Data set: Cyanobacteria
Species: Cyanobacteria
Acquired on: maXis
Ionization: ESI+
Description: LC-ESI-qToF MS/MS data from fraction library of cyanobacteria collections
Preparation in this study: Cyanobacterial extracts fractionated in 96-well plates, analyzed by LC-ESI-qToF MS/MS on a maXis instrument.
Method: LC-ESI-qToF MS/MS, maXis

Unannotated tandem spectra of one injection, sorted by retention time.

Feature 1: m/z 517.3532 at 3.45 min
- [216.0065,100]
- [176.1254,47]
- [141.0931,47]
- [231.1086,36]
- [259.0651,36]
- [370.1647,36]
- [220.0107,34]
- [197.1167,34]
- [263.1302,33]
- [279.1012,33]
- [167.0057,33]
- [342.1128,32]
- [177.0894,32]
- [179.0388,32]
- [180.0459,32]
- [399.9664,32]
- [489.0089,32]
- [114.1283,31]
- [141.0529,31]
- [291.1250,31]
- [217.0040,30]
- [261.0211,30]

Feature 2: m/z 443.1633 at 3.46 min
- [443.1582,100]
- [164.0510,11]
- [389.1763,9]
- [262.1276,9]
- [165.0119,8]
- [146.0612,7]
- [441.2885,6]
- [149.0171,6]
- [427.1484,5]
- [138.0393,5]
- [291.0977,5]
- [425.1421,5]
- [147.0036,5]
- [218.0412,4]
- [261.1429,4]
- [252.1408,4]
- [441.1850,4]
- [128.0496,4]
- [360.0074,4]
- [345.0123,4]
- [97.0880,3]
- [225.0848,3]

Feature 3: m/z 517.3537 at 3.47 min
- [517.3466,100]
- [216.0098,16]
- [176.1269,12]
- [218.0086,10]
- [276.1838,9]
- [201.9929,9]
- [220.0077,8]
- [169.0812,7]
- [202.1248,6]
- [160.1307,6]
- [100.1156,6]
- [217.0127,6]
- [260.0357,6]
- [277.1826,6]
- [181.0497,5]
- [168.9791,5]
- [448.1877,5]
- [362.9362,5]
- [422.0069,5]
- [110.0949,5]
- [233.1068,5]
- [235.1014,5]

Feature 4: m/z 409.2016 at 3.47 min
- [409.1967,100]
- [131.0529,20]
- [113.0420,16]
- [164.0533,15]
- [373.1959,13]
- [407.2423,9]
- [281.1431,9]
- [391.2047,8]
- [341.0349,8]
- [184.1237,8]
- [246.1160,8]
- [183.0558,7]
- [263.1603,7]
- [147.1208,7]
- [379.1367,7]
- [288.1611,7]
- [163.0936,7]
- [175.1190,7]
- [352.1319,7]
- [392.1830,7]
- [169.1033,7]
- [207.1585,7]

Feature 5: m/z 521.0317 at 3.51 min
- [259.9980,100]
- [218.0054,83]
- [216.0102,80]
- [261.9973,73]
- [180.0312,58]
- [519.0266,49]
- [316.0399,29]
- [220.0055,25]
- [260.0320,21]
- [314.0484,17]
- [317.0496,16]
- [262.9991,16]
- [217.0157,15]
- [219.0137,15]
- [261.0019,14]
- [318.0424,13]
- [145.0654,12]
- [182.0318,11]
- [518.3569,11]
- [97.0801,11]
- [316.1241,10]
- [382.9672,10]

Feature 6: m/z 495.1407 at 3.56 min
- [495.1367,100]
- [437.1123,40]
- [435.1115,15]
- [493.2434,12]
- [288.9205,10]
- [459.2422,8]
- [436.1206,7]
- [329.8737,7]
- [296.0666,6]
- [297.1326,6]
- [209.0363,6]
- [491.2343,6]
- [368.8794,6]
- [242.1606,6]
- [203.9968,6]
- [348.1769,6]
- [410.1690,6]
- [261.8727,5]
- [247.1352,5]
- [273.1911,5]
- [358.2387,5]
- [350.9902,5]

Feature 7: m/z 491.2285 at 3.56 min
- [489.1015,100]
- [261.1475,33]
- [227.9847,29]
- [415.2109,28]
- [113.0294,27]
- [164.0497,27]
- [223.1190,25]
- [325.0798,25]
- [109.0990,24]
- [397.1614,23]
- [187.1038,22]
- [209.9718,22]
- [435.1171,22]
- [340.2160,22]
- [146.0654,21]
- [332.8808,21]
- [389.1743,21]
- [262.1207,20]
- [363.2398,20]
- [391.1592,20]
- [139.0462,20]
- [225.0948,20]

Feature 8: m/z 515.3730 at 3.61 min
- [515.3691,100]
- [114.1261,20]
- [418.2090,8]
- [148.0614,8]
- [160.1257,7]
- [193.1272,7]
- [275.0989,7]
- [414.2176,7]
- [299.1497,7]
- [395.1804,7]
- [493.9198,7]
- [191.0693,7]
- [235.1167,7]
- [177.0974,7]
- [201.0058,7]
- [433.2137,7]
- [169.0619,6]
- [128.1420,6]
- [161.0185,6]
- [277.1925,6]
- [399.1508,6]
- [144.0984,6]

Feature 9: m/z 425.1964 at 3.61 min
- [425.1915,100]
- [164.0526,18]
- [262.1241,18]
- [178.0654,15]
- [143.0883,13]
- [114.0177,12]
- [138.0338,12]
- [226.1312,11]
- [233.1099,11]
- [423.2245,11]
- [112.0187,10]
- [263.1388,10]
- [113.9264,10]
- [155.0712,10]
- [176.0685,10]
- [333.6836,10]
- [246.1067,10]
- [387.2247,9]
- [149.0949,9]
- [369.1697,9]
- [144.0900,9]
- [152.0486,8]

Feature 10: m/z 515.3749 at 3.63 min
- [515.3691,100]
- [114.1283,19]
- [174.1475,4]
- [210.1486,3]
- [160.1327,3]
- [115.1309,2]
- [100.1096,2]
- [144.0423,2]
- [396.8681,2]
- [224.1684,2]
- [269.1468,2]
- [260.1814,2]
- [434.4992,2]
- [199.9802,1]
- [221.1993,1]
- [159.0272,1]
- [407.3002,1]
- [431.2651,1]
- [513.1223,1]
- [213.0786,1]
- [257.1532,1]
- [333.0189,1]

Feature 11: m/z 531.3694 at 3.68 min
- [531.3625,100]
- [176.1286,13]
- [175.1692,10]
- [193.0941,9]
- [191.0722,8]
- [311.2599,8]
- [229.1553,8]
- [342.9971,7]
- [349.9246,7]
- [174.1493,7]
- [225.0492,7]
- [257.1946,7]
- [247.0820,7]
- [465.3510,7]
- [130.0370,7]
- [172.1295,7]
- [440.9659,7]
- [229.1131,7]
- [277.1795,6]
- [395.0541,6]
- [469.2748,6]
- [151.0333,6]

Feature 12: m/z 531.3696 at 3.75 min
- [531.3638,100]
- [176.1277,13]
- [174.1489,12]
- [169.0873,9]
- [276.1782,7]
- [114.1224,4]
- [256.1898,4]
- [397.2365,4]
- [202.1050,4]
- [141.0881,3]
- [382.2200,3]
- [175.1533,3]
- [380.9642,3]
- [145.1036,3]
- [443.1794,2]
- [529.2568,2]
- [269.1350,2]
- [311.8359,2]
- [165.0848,2]
- [257.1115,2]
- [126.0887,2]
- [142.0925,2]

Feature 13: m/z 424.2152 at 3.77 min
- [424.2127,100]
- [421.1865,14]
- [369.1718,13]
- [422.2560,13]
- [263.1687,13]
- [421.2621,12]
- [359.2107,12]
- [138.0380,11]
- [415.6768,11]
- [169.0825,11]
- [175.1137,11]
- [347.1839,11]
- [345.2419,11]
- [215.0584,11]
- [337.1864,11]
- [340.8693,11]
- [295.1867,10]
- [364.2035,10]
- [140.0806,10]
- [257.0443,10]
- [271.1222,10]
- [342.1824,10]

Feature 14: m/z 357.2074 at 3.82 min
- [357.2042,100]
- [277.1765,18]
- [315.1982,12]
- [341.2054,11]
- [355.2835,11]
- [259.1295,11]
- [299.1620,10]
- [171.1205,8]
- [166.0761,7]
- [296.8862,7]
- [317.1734,7]
- [267.1718,7]
- [171.0789,7]
- [313.1995,7]
- [339.1910,7]
- [246.0320,7]
- [281.1635,7]
- [335.0779,7]
- [201.1613,6]
- [329.1667,6]
- [221.0720,6]
- [273.1484,6]

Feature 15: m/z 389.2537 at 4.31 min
- [389.2506,100]
- [387.2482,22]
- [387.2147,13]
- [327.2194,10]
- [137.0281,7]
- [105.0725,7]
- [199.1534,7]
- [216.1399,7]
- [293.0979,6]
- [325.8911,6]
- [287.1417,6]
- [149.0190,6]
- [357.9033,6]
- [177.1609,6]
- [368.2525,6]
- [373.1921,6]
- [260.9329,6]
- [374.4158,6]
- [84.1044,6]
- [177.0841,6]
- [313.1376,6]
- [327.2579,6]

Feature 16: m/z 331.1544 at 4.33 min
- [331.1521,100]
- [219.1325,61]
- [329.1668,16]
- [277.2058,12]
- [153.0677,12]
- [161.0514,10]
- [220.1450,10]
- [149.0487,9]
- [234.0894,9]
- [134.0645,9]
- [241.0375,9]
- [241.1827,9]
- [275.0931,9]
- [298.1385,9]
- [275.1518,9]
- [297.1874,9]
- [329.2112,9]
- [135.0480,9]
- [265.9465,9]
- [311.1196,9]
- [329.1241,9]
- [160.9857,9]

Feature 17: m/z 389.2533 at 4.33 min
- [389.2512,100]
- [149.0216,26]
- [233.1494,16]
- [287.2058,12]
- [371.1733,11]
- [387.2495,10]
- [205.1610,10]
- [332.1508,10]
- [214.0645,10]
- [381.1197,9]
- [326.2039,9]
- [349.2286,9]
- [350.1069,9]
- [171.9989,9]
- [269.0552,9]
- [386.2941,9]
- [178.0920,9]
- [195.1099,9]
- [232.1082,9]
- [290.8907,9]
- [316.0854,9]
- [375.1981,9]

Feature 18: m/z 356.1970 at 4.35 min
- [293.2147,100]
- [288.9206,83]
- [254.2467,69]
- [243.1338,63]
- [155.1048,62]
- [257.1562,51]
- [312.0046,51]
- [220.9344,48]
- [281.0798,48]
- [336.9565,48]
- [147.1152,47]
- [232.9428,47]
- [103.0726,46]
- [193.1222,44]
- [294.2132,44]
- [322.9373,44]
- [197.0217,44]
- [219.9281,44]
- [212.1411,43]
- [151.1360,42]
- [212.1933,41]
- [188.0168,40]

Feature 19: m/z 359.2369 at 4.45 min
- [359.2378,100]
- [357.1999,28]
- [211.1291,22]
- [293.2128,17]
- [155.0839,17]
- [325.1837,12]
- [228.1499,10]
- [326.1967,10]
- [263.9250,9]
- [338.9066,9]
- [291.0333,9]
- [339.2144,9]
- [155.1109,9]
- [220.9269,8]
- [95.0824,8]
- [175.9999,8]
- [270.1598,8]
- [135.0804,8]
- [147.1136,8]
- [283.1658,8]
- [245.1571,8]
- [282.1753,8]

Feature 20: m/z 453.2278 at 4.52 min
- [261.1416,100]
- [407.1808,35]
- [453.2226,31]
- [262.1457,15]
- [139.0434,11]
- [164.0561,10]
- [408.1856,8]
- [263.1391,7]
- [112.0188,6]
- [409.1786,5]
- [410.1805,4]
- [138.1651,4]
- [342.2491,4]
- [165.1360,4]
- [177.0921,4]
- [138.0342,3]
- [142.0451,3]
- [400.0107,3]
- [132.0877,3]
- [176.0564,3]
- [222.1207,3]
- [341.0351,3]

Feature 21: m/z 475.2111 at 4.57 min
- [475.2057,100]
- [382.1969,9]
- [367.1754,9]
- [396.2298,8]
- [413.1370,7]
- [456.1955,7]
- [219.1349,7]
- [290.9146,7]
- [379.2997,7]
- [435.8443,7]
- [348.8755,6]
- [353.2722,6]
- [396.8838,6]
- [429.0236,6]
- [393.0115,6]
- [455.2226,6]
- [409.2545,6]
- [172.1112,6]
- [313.9942,6]
- [237.1568,6]
- [342.2381,6]
- [395.2085,6]

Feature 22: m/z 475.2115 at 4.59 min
- [475.2063,100]
- [375.2057,4]
- [161.0968,4]
- [393.3078,4]
- [364.1240,4]
- [229.1250,4]
- [308.1250,4]
- [381.2059,4]
- [120.0874,4]
- [436.0310,4]
- [179.0654,4]
- [416.1723,4]
- [443.9171,4]
- [332.2635,4]
- [431.2059,4]
- [173.1257,4]
- [342.8789,4]
- [224.1274,3]
- [105.0685,3]
- [204.0737,3]
- [126.1021,3]
- [162.0835,3]

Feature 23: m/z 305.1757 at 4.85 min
- [303.2308,100]
- [285.2191,57]
- [303.1496,54]
- [105.0682,47]
- [257.1915,44]
- [147.1144,40]
- [282.8747,40]
- [133.1030,39]
- [175.1524,39]
- [119.0872,38]
- [163.0683,38]
- [98.9759,36]
- [148.1148,36]
- [239.1799,35]
- [193.1550,35]
- [245.1992,35]
- [216.1811,34]
- [107.0836,33]
- [123.0766,33]
- [284.8700,33]
- [229.1945,32]
- [119.1168,31]

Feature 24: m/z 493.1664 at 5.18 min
- [493.1634,100]
- [288.9233,19]
- [261.1378,13]
- [327.1497,11]
- [403.2413,10]
- [191.0694,9]
- [109.0948,9]
- [464.2096,9]
- [297.1704,9]
- [263.1335,8]
- [429.1184,8]
- [155.0838,8]
- [433.0732,8]
- [309.1847,8]
- [391.0845,8]
- [430.1663,8]
- [134.0599,8]
- [220.9418,8]
- [361.2551,8]
- [377.1631,8]
- [159.1225,7]
- [359.1283,7]

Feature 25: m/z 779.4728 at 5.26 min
- [401.2296,100]
- [341.2087,17]
- [402.2339,15]
- [324.2008,11]
- [295.1674,11]
- [370.2122,10]
- [267.1682,9]
- [355.1819,9]
- [219.1004,9]
- [405.2122,8]
- [244.1373,6]
- [384.2284,6]
- [288.1306,6]
- [701.7726,6]
- [314.1880,6]
- [777.4611,6]
- [176.0790,6]
- [419.1823,6]
- [178.0946,6]
- [312.1416,6]
- [730.9686,6]
- [311.1964,5]

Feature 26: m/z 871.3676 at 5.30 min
- [401.2288,100]
- [402.2326,30]
- [341.2088,29]
- [495.1197,19]
- [496.1253,19]
- [493.1229,16]
- [167.0366,12]
- [433.0980,12]
- [403.2333,11]
- [691.3983,10]
- [365.0589,10]
- [163.1394,10]
- [399.2303,9]
- [202.9916,9]
- [385.2221,9]
- [203.1079,9]
- [173.1336,9]
- [369.2156,9]
- [495.1945,9]
- [205.0812,8]
- [323.1958,8]
- [162.0633,8]

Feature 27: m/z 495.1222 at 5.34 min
- [493.1598,100]
- [261.1401,72]
- [493.1211,43]
- [495.1175,39]
- [435.0904,31]
- [417.1007,31]
- [436.1063,30]
- [418.0920,24]
- [338.1816,22]
- [434.1036,22]
- [433.0988,21]
- [475.1170,18]
- [420.1035,15]
- [293.9887,14]
- [425.1931,14]
- [324.0159,13]
- [337.1781,13]
- [249.1793,13]
- [180.1084,13]
- [241.1148,13]
- [288.9152,13]
- [362.9250,13]

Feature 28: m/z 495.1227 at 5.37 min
- [493.1600,100]
- [261.1403,46]
- [493.1181,45]
- [425.1955,22]
- [419.0986,20]
- [435.0923,19]
- [417.1006,18]
- [407.1824,17]
- [433.0975,16]
- [478.1026,16]
- [196.1204,14]
- [262.1421,13]
- [215.1462,13]
- [417.1367,13]
- [229.0045,13]
- [269.1891,13]
- [268.1842,12]
- [316.1668,12]
- [145.1192,12]
- [193.0719,12]
- [238.9531,12]
- [436.1077,12]

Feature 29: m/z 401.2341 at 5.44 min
- [401.2289,100]
- [325.2118,39]
- [341.2096,29]
- [323.1991,13]
- [355.1879,13]
- [324.2027,11]
- [269.1521,10]
- [227.1033,10]
- [383.2196,8]
- [241.1557,7]
- [399.2122,7]
- [326.2168,7]
- [159.1151,6]
- [145.0983,6]
- [157.1002,6]
- [162.0675,5]
- [299.1530,5]
- [229.1152,5]
- [179.0665,5]
- [133.1011,5]
- [281.1781,5]
- [147.1153,5]

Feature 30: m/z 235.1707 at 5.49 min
- [235.1677,100]
- [137.9638,11]
- [193.0855,11]
- [226.1369,11]
- [158.1196,9]
- [164.0939,9]
- [212.9388,9]
- [174.1011,8]
- [191.0994,8]
- [115.0507,8]
- [121.1015,8]
- [141.0667,7]
- [189.1235,7]
- [190.0965,7]
- [194.0935,7]
- [146.1061,7]
- [150.9572,7]
- [233.1171,7]
- [179.1082,7]
- [147.0772,6]
- [137.0999,6]
- [123.0807,6]

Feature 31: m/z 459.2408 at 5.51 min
- [399.2140,100]
- [339.1939,83]
- [321.1801,53]
- [400.2195,44]
- [382.2089,32]
- [322.1858,27]
- [340.1997,20]
- [241.1553,19]
- [381.2011,18]
- [187.1445,17]
- [397.1941,16]
- [383.2144,15]
- [160.0914,14]
- [457.2184,14]
- [161.1271,14]
- [323.1951,14]
- [398.2043,14]
- [145.1003,13]
- [185.1315,12]
- [401.2216,11]
- [257.1486,11]
- [161.0968,11]

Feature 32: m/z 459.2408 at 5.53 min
- [399.2126,100]
- [339.1920,82]
- [459.2349,81]
- [321.1833,53]
- [400.2186,32]
- [340.1986,23]
- [322.1898,19]
- [381.2065,19]
- [323.1960,19]
- [457.2209,19]
- [397.1992,18]
- [382.2090,17]
- [401.2202,13]
- [383.2151,11]
- [121.0644,10]
- [145.0992,10]
- [317.2105,10]
- [137.0957,10]
- [213.1686,9]
- [299.2003,9]
- [171.1168,8]
- [241.1539,8]

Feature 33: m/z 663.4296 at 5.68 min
- [387.2510,100]
- [327.2289,100]
- [388.2535,43]
- [328.2283,43]
- [299.1580,14]
- [428.2816,9]
- [391.2471,9]
- [145.1023,8]
- [489.6955,8]
- [385.2426,7]
- [185.1323,7]
- [287.2360,7]
- [425.0213,7]
- [97.0624,7]
- [175.1453,7]
- [207.1384,7]
- [362.8602,7]
- [591.5581,6]
- [299.1186,6]
- [189.0990,6]
- [261.1707,6]
- [304.1775,6]

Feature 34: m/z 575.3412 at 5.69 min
- [299.1615,100]
- [300.1632,50]
- [473.8729,13]
- [147.0459,12]
- [368.0537,11]
- [207.1384,11]
- [303.1930,11]
- [538.2788,11]
- [500.3897,11]
- [297.1814,10]
- [511.0824,10]
- [341.1929,9]
- [137.0047,9]
- [495.1145,9]
- [231.1478,9]
- [317.1728,9]
- [407.2393,9]
- [322.8691,8]
- [315.1270,8]
- [265.0869,8]
- [301.2165,8]
- [308.1353,8]

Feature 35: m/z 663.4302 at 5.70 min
- [327.2282,100]
- [387.2502,68]
- [328.2296,24]
- [388.2542,21]
- [299.1577,19]
- [329.2345,7]
- [391.2434,6]
- [301.1644,5]
- [357.2032,4]
- [109.1114,4]
- [346.2112,4]
- [137.1283,3]
- [295.2006,3]
- [351.1839,3]
- [127.0740,3]
- [228.9593,3]
- [355.2123,3]
- [445.2221,3]
- [242.2843,3]
- [300.1585,3]
- [413.2824,3]
- [645.8029,3]

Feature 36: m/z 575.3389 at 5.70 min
- [299.1608,100]
- [300.1650,21]
- [340.1884,13]
- [440.2595,7]
- [309.2019,6]
- [233.1797,6]
- [496.9366,6]
- [555.2982,6]
- [479.9494,6]
- [398.9957,6]
- [457.1509,5]
- [317.0237,5]
- [393.0704,5]
- [267.0836,5]
- [386.4183,5]
- [301.1776,5]
- [489.2950,5]
- [556.1568,5]
- [297.2353,5]
- [322.8514,5]
- [324.8320,5]
- [158.9617,5]

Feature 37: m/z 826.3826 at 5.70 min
- [550.1983,100]
- [551.1993,47]
- [504.2190,37]
- [552.1992,26]
- [459.2307,19]
- [553.2179,14]
- [303.1181,11]
- [137.0560,10]
- [275.1286,10]
- [445.2284,10]
- [283.2159,9]
- [492.2403,9]
- [243.0904,9]
- [299.1635,9]
- [778.5555,9]
- [349.7271,9]
- [735.4364,9]
- [234.1320,9]
- [301.1807,9]
- [350.8818,9]
- [761.7975,9]
- [554.1919,8]

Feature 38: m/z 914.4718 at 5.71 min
- [550.1993,100]
- [551.2088,20]
- [553.2044,12]
- [504.2227,12]
- [327.2307,12]
- [387.2480,10]
- [505.2143,10]
- [911.3972,9]
- [293.1013,9]
- [145.1023,8]
- [564.2759,8]
- [275.0791,8]
- [359.1695,8]
- [525.0213,8]
- [359.2148,8]
- [495.1368,8]
- [549.8290,8]
- [831.6099,8]
- [187.1200,7]
- [388.2491,7]
- [850.6989,7]
- [307.0394,7]

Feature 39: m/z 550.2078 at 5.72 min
- [550.2012,100]
- [446.2292,7]
- [364.1218,6]
- [445.2293,5]
- [299.1660,4]
- [504.2248,4]
- [491.2254,3]
- [505.2204,3]
- [362.1555,3]
- [507.2323,3]
- [122.0980,3]
- [226.0296,3]
- [350.8967,3]
- [300.1648,3]
- [318.1197,3]
- [391.2494,3]
- [398.1056,3]
- [476.0418,3]
- [548.2972,3]
- [288.1577,3]
- [503.9311,3]
- [504.2120,2]

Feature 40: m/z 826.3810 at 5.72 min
- [550.1993,100]
- [551.2027,25]
- [504.2231,22]
- [552.2039,11]
- [491.2154,9]
- [459.2301,9]
- [397.1967,8]
- [301.1772,7]
- [163.1444,7]
- [411.2012,7]
- [443.2379,7]
- [446.2483,6]
- [105.0746,6]
- [158.9668,6]
- [151.0429,6]
- [349.1578,6]
- [387.2285,6]
- [278.1874,6]
- [369.1926,6]
- [398.9559,6]
- [747.6688,6]
- [460.2511,6]

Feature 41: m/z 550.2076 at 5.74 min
- [550.2015,100]
- [504.2157,13]
- [275.1581,7]
- [491.2206,7]
- [281.1397,6]
- [303.1180,6]
- [445.2327,6]
- [539.0318,5]
- [484.3239,5]
- [147.1135,5]
- [304.2036,5]
- [235.0922,5]
- [407.9747,5]
- [289.1404,5]
- [355.1935,5]
- [513.0507,5]
- [527.0068,4]
- [279.1875,4]
- [303.1668,4]
- [547.3349,4]
- [224.0379,4]
- [299.1613,4]

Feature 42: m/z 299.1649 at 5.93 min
- [299.1617,100]
- [297.1812,88]
- [258.2815,17]
- [283.2092,11]
- [295.0898,11]
- [275.2461,9]
- [177.1289,9]
- [175.1085,9]
- [213.0609,9]
- [185.1378,8]
- [267.2169,8]
- [281.1750,8]
- [176.1028,8]
- [162.0936,8]
- [263.0752,8]
- [277.0735,8]
- [91.0543,7]
- [238.1716,7]
- [259.0586,7]
- [224.1184,7]
- [257.2438,7]
- [283.1858,7]

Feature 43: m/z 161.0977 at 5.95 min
- [161.0962,100]
- [121.0672,32]
- [131.0490,21]
- [103.0538,18]
- [146.0704,15]
- [147.0750,10]
- [159.0772,9]
- [122.0694,9]
- [143.0820,9]
- [106.0726,9]
- [145.0678,9]
- [105.0685,8]
- [128.0625,8]
- [105.0399,7]
- [122.0167,7]
- [118.0784,7]
- [129.0674,7]
- [117.0641,7]
- [133.1006,6]
- [101.9461,6]
- [135.1081,6]
- [116.0585,6]

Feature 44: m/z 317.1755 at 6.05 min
- [317.1718,100]
- [315.1665,14]
- [315.2256,12]
- [168.0928,10]
- [180.1029,10]
- [207.1011,10]
- [123.0808,10]
- [315.1058,10]
- [177.0920,10]
- [199.1027,10]
- [279.1675,10]
- [135.0803,9]
- [165.1256,9]
- [255.1779,9]
- [185.1378,9]
- [247.1380,9]
- [203.1446,9]
- [119.0845,9]
- [173.0994,9]
- [109.0594,8]
- [243.2921,8]
- [121.0972,8]

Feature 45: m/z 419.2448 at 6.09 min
- [219.0988,100]
- [179.0669,47]
- [419.2388,44]
- [273.1455,40]
- [247.1342,31]
- [305.2040,23]
- [220.0975,20]
- [331.1576,16]
- [123.0410,16]
- [149.0221,15]
- [259.1290,12]
- [235.1268,12]
- [203.1843,11]
- [229.1128,11]
- [344.1734,10]
- [231.0903,10]
- [200.1178,10]
- [248.1402,10]
- [171.0239,10]
- [416.2451,9]
- [107.0834,9]
- [131.0906,9]

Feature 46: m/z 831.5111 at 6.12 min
- [427.2448,100]
- [367.2245,48]
- [307.2023,24]
- [428.2483,22]
- [368.2280,10]
- [369.2284,6]
- [308.2068,5]
- [429.2503,4]
- [408.2439,3]
- [493.2561,2]
- [585.1372,2]
- [288.9249,2]
- [409.2137,2]
- [326.2143,2]
- [411.1122,2]
- [341.1780,2]
- [370.2371,2]
- [379.9200,2]
- [145.1046,2]
- [723.7111,2]
- [628.2112,2]
- [317.2043,2]

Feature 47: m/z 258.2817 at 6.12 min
- [258.2782,100]
- [256.3003,13]
- [118.0329,11]
- [140.0499,10]
- [206.0083,9]
- [163.1113,9]
- [239.2330,9]
- [179.1026,8]
- [230.9299,8]
- [96.0845,8]
- [187.1743,8]
- [168.0876,8]
- [242.2314,8]
- [160.0853,7]
- [139.9864,7]
- [188.1695,7]
- [199.1588,7]
- [197.1277,6]
- [240.0710,6]
- [212.1177,6]
- [198.1209,6]
- [161.1978,6]

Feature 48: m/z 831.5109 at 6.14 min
- [427.2450,100]
- [367.2243,66]
- [428.2478,30]
- [307.2026,29]
- [368.2273,16]
- [308.2061,7]
- [369.2283,6]
- [429.2491,6]
- [309.2032,2]
- [469.2755,2]
- [408.2485,2]
- [468.2760,2]
- [226.1609,1]
- [145.1046,1]
- [698.0969,1]
- [133.0936,1]
- [161.1296,1]
- [325.1584,1]
- [365.2336,1]
- [388.2316,1]
- [608.7595,1]
- [197.1305,1]

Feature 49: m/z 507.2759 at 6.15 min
- [261.1408,100]
- [427.2438,49]
- [425.1885,37]
- [407.1834,23]
- [262.1425,22]
- [409.1749,14]
- [426.1930,13]
- [408.1887,11]
- [428.2515,10]
- [367.2223,9]
- [179.1106,8]
- [165.0795,8]
- [307.2083,8]
- [188.0522,7]
- [109.1175,7]
- [447.2165,7]
- [393.1767,7]
- [427.1859,7]
- [140.0547,7]
- [395.2039,6]
- [462.8120,6]
- [280.1427,6]

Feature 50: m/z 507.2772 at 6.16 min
- [261.1411,100]
- [407.1825,69]
- [425.1921,55]
- [427.2452,30]
- [262.1455,28]
- [428.2484,19]
- [408.1863,15]
- [426.1932,13]
- [280.1346,10]
- [263.1402,8]
- [367.2293,7]
- [427.1889,7]
- [164.0506,6]
- [139.0432,6]
- [280.0961,5]
- [410.8269,5]
- [313.1762,4]
- [145.1047,4]
- [147.0459,4]
- [429.2374,4]
- [278.0081,4]
- [391.1686,4]

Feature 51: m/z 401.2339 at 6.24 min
- [179.0678,100]
- [219.0998,57]
- [269.1506,39]
- [259.1260,20]
- [399.2164,19]
- [285.1436,18]
- [228.1567,17]
- [245.1473,16]
- [220.1021,16]
- [271.1584,14]
- [383.2139,13]
- [270.1522,13]
- [335.1241,12]
- [172.0903,11]
- [340.2000,11]
- [269.0682,11]
- [275.1254,11]
- [297.0639,11]
- [339.7975,10]
- [399.0952,10]
- [253.1378,10]
- [264.1352,10]

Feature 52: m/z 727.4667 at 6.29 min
- [727.4585,100]
- [335.1223,21]
- [446.2641,9]
- [445.2784,8]
- [506.1230,8]
- [171.1360,7]
- [323.1913,7]
- [419.2342,7]
- [485.3015,7]
- [273.1411,7]
- [421.2224,7]
- [408.2283,6]
- [446.9795,6]
- [229.0347,6]
- [234.1199,6]
- [418.8770,6]
- [641.3483,6]
- [436.2224,6]
- [359.2338,6]
- [391.1985,6]
- [156.0742,6]
- [245.0806,6]

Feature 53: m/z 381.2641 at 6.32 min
- [301.1403,100]
- [302.1451,23]
- [381.2649,20]
- [333.2606,9]
- [307.1443,8]
- [279.0582,8]
- [281.0900,8]
- [117.0652,7]
- [167.1473,7]
- [303.1446,7]
- [340.6715,7]
- [172.0408,7]
- [245.2833,7]
- [271.0931,7]
- [235.0742,7]
- [284.1314,7]
- [167.1087,6]
- [301.1854,6]
- [235.1275,6]
- [283.2028,6]
- [304.1380,6]
- [360.1965,6]

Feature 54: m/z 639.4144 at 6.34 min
- [639.4073,100]
- [365.1335,17]
- [363.1177,12]
- [301.1445,12]
- [381.1229,9]
- [279.0583,8]
- [284.2254,8]
- [359.2215,8]
- [373.6887,7]
- [140.0856,7]
- [563.4991,7]
- [361.2402,7]
- [362.2318,7]
- [185.0812,6]
- [366.1439,6]
- [226.9403,6]
- [473.2630,6]
- [360.1438,6]
- [245.0683,6]
- [329.2451,6]
- [517.8186,6]
- [261.0484,6]

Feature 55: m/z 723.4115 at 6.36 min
- [445.2556,100]
- [301.1405,58]
- [367.2252,42]
- [428.2502,36]
- [309.2156,19]
- [446.2659,17]
- [325.2085,15]
- [323.2007,10]
- [233.1496,10]
- [303.1507,10]
- [368.2326,10]
- [369.2349,10]
- [443.2377,10]
- [257.1500,9]
- [444.2446,9]
- [299.1930,9]
- [373.2386,9]
- [385.2347,9]
- [302.1451,8]
- [486.2636,8]
- [343.1704,7]
- [275.2411,7]

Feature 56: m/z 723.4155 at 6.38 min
- [445.2540,100]
- [301.1391,43]
- [446.2579,32]
- [385.2305,28]
- [325.2127,20]
- [367.2238,16]
- [428.2499,15]
- [368.2246,13]
- [369.2427,11]
- [309.2285,9]
- [302.1461,9]
- [323.2033,9]
- [427.2424,8]
- [443.2375,8]
- [218.1284,7]
- [310.2193,7]
- [428.2035,7]
- [384.2289,7]
- [447.1520,7]
- [441.2313,6]
- [371.1458,6]
- [383.2162,6]

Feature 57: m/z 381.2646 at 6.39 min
- [301.1411,100]
- [302.1433,32]
- [235.1288,25]
- [381.2593,20]
- [191.0969,16]
- [379.2448,14]
- [291.1541,13]
- [303.1861,12]
- [329.1979,11]
- [198.0960,10]
- [236.1433,10]
- [147.0822,10]
- [121.1038,9]
- [139.0696,9]
- [337.2087,9]
- [361.2472,9]
- [379.1007,9]
- [91.0562,9]
- [247.1727,9]
- [145.1024,9]
- [277.2158,9]
- [282.9080,9]

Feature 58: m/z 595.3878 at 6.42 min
- [595.3812,100]
- [315.1931,20]
- [317.2062,7]
- [301.1427,5]
- [593.2682,4]
- [355.2235,4]
- [488.8063,4]
- [366.1395,3]
- [388.3377,3]
- [410.1928,3]
- [302.1401,3]
- [235.1716,3]
- [470.2457,3]
- [185.0755,3]
- [243.1245,3]
- [320.2282,3]
- [422.1377,3]
- [229.1038,3]
- [295.1321,3]
- [231.0904,3]
- [495.9874,3]
- [318.8833,3]

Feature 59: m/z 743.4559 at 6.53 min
- [383.2193,100]
- [323.1967,92]
- [384.2220,43]
- [324.1992,37]
- [226.9522,15]
- [385.2353,14]
- [387.2408,11]
- [325.2095,10]
- [345.2050,10]
- [417.2047,9]
- [428.2491,8]
- [341.2126,8]
- [644.8582,8]
- [391.2578,8]
- [510.2557,8]
- [739.5071,8]
- [244.1780,7]
- [299.9423,7]
- [346.2856,7]
- [156.0868,7]
- [306.1545,7]
- [409.2265,7]

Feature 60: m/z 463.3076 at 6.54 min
- [463.3022,100]
- [401.9310,13]
- [203.9918,10]
- [431.9196,10]
- [264.0112,9]
- [200.9421,8]
- [383.2164,6]
- [323.1962,5]
- [403.9260,5]
- [364.2152,4]
- [201.9929,4]
- [402.9395,4]
- [430.9313,4]
- [429.9303,4]
- [461.2219,3]
- [198.9446,3]
- [156.0792,3]
- [263.0282,3]
- [425.1447,3]
- [291.0673,3]
- [460.9744,3]
- [333.0223,3]

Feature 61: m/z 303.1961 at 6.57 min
- [301.1378,100]
- [303.1917,27]
- [215.1805,21]
- [301.2110,15]
- [199.1477,12]
- [231.1729,11]
- [257.1918,11]
- [283.1993,10]
- [284.2015,10]
- [125.0984,10]
- [96.0709,9]
- [123.1184,9]
- [149.0948,9]
- [171.1177,9]
- [105.0664,9]
- [109.0989,9]
- [109.0698,8]
- [187.1145,8]
- [134.0667,8]
- [270.1924,8]
- [97.9922,8]
- [128.8888,8]

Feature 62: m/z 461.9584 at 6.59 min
- [201.9933,100]
- [461.9535,92]
- [262.0157,75]
- [429.9265,74]
- [431.9242,68]
- [198.9475,57]
- [401.9337,56]
- [459.9548,52]
- [203.9929,50]
- [264.0136,44]
- [200.9439,43]
- [403.9288,41]
- [399.9326,39]
- [427.9298,30]
- [166.0182,27]
- [190.0616,26]
- [266.0090,18]
- [162.9724,18]
- [202.9411,18]
- [205.9872,17]
- [226.0404,16]
- [433.9200,16]

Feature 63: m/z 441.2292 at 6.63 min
- [441.2236,100]
- [381.2011,47]
- [175.1094,21]
- [382.2057,15]
- [299.2008,13]
- [321.1828,13]
- [187.1091,9]
- [317.1357,9]
- [383.2181,8]
- [187.1496,8]
- [271.2102,7]
- [147.1111,7]
- [439.1928,6]
- [253.1915,6]
- [201.1262,6]
- [327.2398,5]
- [245.0555,5]
- [322.1844,5]
- [288.1334,5]
- [171.1203,5]
- [342.1384,5]
- [227.0059,5]
